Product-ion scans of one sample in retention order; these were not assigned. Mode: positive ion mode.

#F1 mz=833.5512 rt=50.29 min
592.2888 100
648.2681 84
704.2997 31

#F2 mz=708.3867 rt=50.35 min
111.9249 3
184.0753 100
185.0785 17
186.0797 6
197.1464 4
213.7899 3
233.8731 3
433.1588 6
439.2168 4
495.2713 26
509.1896 27
551.3348 54
559.3568 4
565.2494 10
568.1273 4
607.3977 31
621.3157 71

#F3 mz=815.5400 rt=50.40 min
116.9691 20
184.0753 9
195.0380 100
219.1765 41
233.1548 5
334.1798 10
552.3531 3

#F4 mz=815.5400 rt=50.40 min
194.9524 48
203.1526 6
219.1387 100
362.1929 3
552.4077 16
556.3676 5
612.4312 4
686.3395 4
770.5707 46
780.7117 7
797.2083 4
798.4995 35

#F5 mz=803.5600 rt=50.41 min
203.1100 6
204.1819 4
219.1779 100
220.1531 86
221.1323 24
716.5428 4
729.4644 5
730.4979 12
784.6765 5
786.3965 55

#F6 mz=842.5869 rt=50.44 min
370.1214 35
371.2344 38
404.0971 27
519.4646 26
544.5232 31
559.7198 37
585.8923 32
587.6083 25
588.6351 27
599.7190 23
623.4449 87
624.4900 68
643.8694 35
715.2848 33
755.5109 33
756.6796 56
757.6946 25
768.5554 26
779.8505 27
782.6234 58
783.7053 60
785.6555 24
786.5760 57
787.5753 28
807.6077 33
824.6262 100
825.6917 87
833.5496 34

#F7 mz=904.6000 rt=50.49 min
265.2162 8
287.0201 12
429.8836 11
520.4288 9
570.7650 10
580.0237 10
603.6685 17
604.6718 82
605.7444 100
606.5387 13
607.7233 22
621.5150 10
632.8373 9
640.5095 8
659.4791 9
686.5543 16
711.2892 18
748.8711 9
757.2908 12
766.4525 8
771.6440 39
801.7073 10
819.2839 17
827.8396 9
839.4943 11
869.7056 68
871.2283 11
887.8749 53

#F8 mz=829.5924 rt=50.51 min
203.1081 9
219.1666 100
329.2063 4
572.3752 8
573.5840 5
587.7263 3
643.4111 3
728.6255 4
769.6403 8
777.2306 3
811.6997 7
812.7516 4

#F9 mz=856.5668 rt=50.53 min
183.9793 22
302.3061 30
365.9966 29
463.6952 33
507.4011 20
573.6653 44
599.6003 42
601.5370 36
621.4868 21
636.2983 20
637.4186 95
638.4570 84
670.4447 27
671.8480 38
677.4407 31
701.6025 26
747.7314 22
769.6621 33
771.8445 23
792.8262 20
796.6656 25
797.8070 70
798.6439 49
800.6041 38
811.8817 25
821.8176 78
838.4203 100
839.4757 68

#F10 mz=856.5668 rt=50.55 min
184.1837 26
291.2057 16
447.4720 16
473.9986 20
573.6262 56
586.3369 44
599.6808 54
600.5262 18
601.6191 20
613.5920 20
636.5552 24
637.3633 51
638.4594 64
644.5553 23
651.4459 28
695.4644 18
709.4867 16
714.1154 42
715.9745 17
797.6445 26
798.6309 74
799.6565 18
801.6632 35
821.8062 36
827.6715 21
838.8818 100
839.7208 40
848.7596 23

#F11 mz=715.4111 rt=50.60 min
547.2222 12
603.2858 60
659.3480 22
715.4120 100

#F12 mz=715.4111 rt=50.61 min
603.3706 14
659.3850 100
660.1292 4

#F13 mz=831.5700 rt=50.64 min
203.1086 4
219.1533 48
231.1636 100
516.3152 7
572.3469 6
628.4361 5
740.6393 9
775.5165 42
796.4938 21
813.8236 3

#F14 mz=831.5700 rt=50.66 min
175.0144 3
203.1644 4
219.1277 47
231.1265 100
516.2154 8
572.2406 8
628.4927 5
684.4305 4
740.5334 8
775.5061 40
795.4674 4
796.5121 16
813.5651 3

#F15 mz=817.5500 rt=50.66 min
116.9690 6
163.1133 12
184.0752 11
195.0381 19
196.0409 6
219.1763 100
220.1796 6
233.1561 3
234.1589 4
235.1735 3

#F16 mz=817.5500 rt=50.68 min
195.0469 28
196.0243 8
203.1618 7
217.2165 4
219.1472 100
220.1399 39
221.1520 7
234.2193 5
235.2280 5
364.3462 6
470.2544 5
526.2761 9
554.4742 8
576.3075 54
582.2518 5
614.4320 4
631.2752 6
632.3513 63
676.9329 3
688.4581 43
743.5021 8
744.5415 39
761.6218 8
772.7191 33
773.5553 9
782.6110 31
799.7140 20
800.6193 36

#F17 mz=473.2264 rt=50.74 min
116.0539 2
117.0111 14
147.0221 4
147.1179 1
165.0329 5
172.1170 4
229.0043 4
297.2822 1
305.1364 1
331.0903 2
361.0998 11
361.1960 18
387.1519 5
417.1625 36
417.2609 5
473.2259 100

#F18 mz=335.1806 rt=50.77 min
95.0868 1
109.1025 1
121.1026 1
159.0822 2
193.0439 1
197.1358 1
205.0438 1
213.1660 1
215.1456 3
223.0544 11
225.0687 1
231.1765 1
239.0855 1
243.1770 14
265.1382 2
269.1929 2
271.2088 7
277.1384 1
279.1175 13
281.1336 2
283.1489 7
295.1493 10
335.1809 100

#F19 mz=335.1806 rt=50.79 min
193.0707 5
204.9752 7
213.1049 9
215.1872 6
223.0054 22
243.1606 44
271.1682 37
277.1247 11
279.0967 100
281.1105 9
305.1132 3
317.3031 7

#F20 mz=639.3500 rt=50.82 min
129.9498 6
136.0328 5
257.0887 6
272.2521 5
283.8549 6
331.1336 24
362.4449 6
369.1930 7
377.0959 16
387.1985 20
433.1585 34
478.4254 6
526.8420 6
527.1910 20
582.2505 18
583.2543 100
621.3054 8

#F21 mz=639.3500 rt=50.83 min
387.2974 3
433.1825 11
582.3811 6
583.3809 35
622.3646 100

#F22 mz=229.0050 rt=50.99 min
83.0680 4
98.9943 3
146.9920 100
165.0174 46
198.9558 4
210.9507 25

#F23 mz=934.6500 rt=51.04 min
371.4441 9
509.3841 8
516.4413 6
548.6365 22
562.4146 8
575.3706 8
609.7026 6
616.8181 6
622.4996 12
623.6134 24
655.4492 27
656.2683 16
660.5844 7
661.7368 20
663.7192 12
675.9515 15
692.2416 16
693.4794 10
696.5448 14
740.6605 11
827.4165 10
861.8920 13
876.3112 6
895.8971 13
899.7065 23
902.4766 6
916.6975 39
917.6681 100

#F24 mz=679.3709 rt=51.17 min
184.1711 14
292.3002 8
299.2338 9
312.3601 10
457.3816 17
492.0138 5
567.4449 16
619.4816 25
623.4080 100
661.8409 12

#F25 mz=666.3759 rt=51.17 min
215.1452 3
223.0539 3
271.2084 7
279.1171 9
335.1805 12
433.1590 5
453.1272 8
509.1906 38
565.2539 17
621.3167 100

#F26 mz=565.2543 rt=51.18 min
215.1045 4
241.1599 3
271.2054 11
279.1148 6
335.1943 16
453.1422 6
509.2207 100

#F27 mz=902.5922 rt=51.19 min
241.1799 4
601.4866 7
602.7155 7
603.7212 100
605.7004 4
621.3965 14
632.5346 3
688.7367 4
704.5529 4
760.5530 3
780.6278 3
816.5214 4
817.7197 9
884.6765 14
885.8898 19

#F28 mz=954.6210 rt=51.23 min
348.7308 36
441.7932 26
484.9376 25
614.6782 22
630.0227 34
631.1495 35
643.2859 24
643.9318 20
692.4321 21
693.5579 32
697.6870 26
702.5249 18
796.2861 28
800.4515 20
810.0742 21
813.5526 25
815.0371 18
829.8119 30
838.7672 28
841.2273 23
883.7822 20
888.7736 22
889.8369 66
898.8048 60
913.1467 23
922.7767 39
936.9362 60
937.7260 100

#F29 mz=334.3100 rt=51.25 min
140.1695 1
167.2055 1
246.1024 1
277.7827 1
306.7074 1
313.3298 1
334.3115 100

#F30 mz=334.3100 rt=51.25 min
138.1569 4
181.1542 3
215.1909 18
223.0536 7
226.9708 5
236.2775 8
243.2239 15
277.1898 28
278.0970 4
279.2184 100
281.1857 8
283.2154 12
288.1340 5
306.2062 12
307.2546 9
316.3221 23
317.1180 6

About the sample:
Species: Mus musculus
Acquired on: LTQ Orbitrap Velos
Preparation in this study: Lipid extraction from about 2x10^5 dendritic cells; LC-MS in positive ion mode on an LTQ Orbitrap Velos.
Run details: treatment: untreated; time: 0 h; material: dendritic cells; method: lipidomics, positive mode, LTQ Orbitrap Velos
Study: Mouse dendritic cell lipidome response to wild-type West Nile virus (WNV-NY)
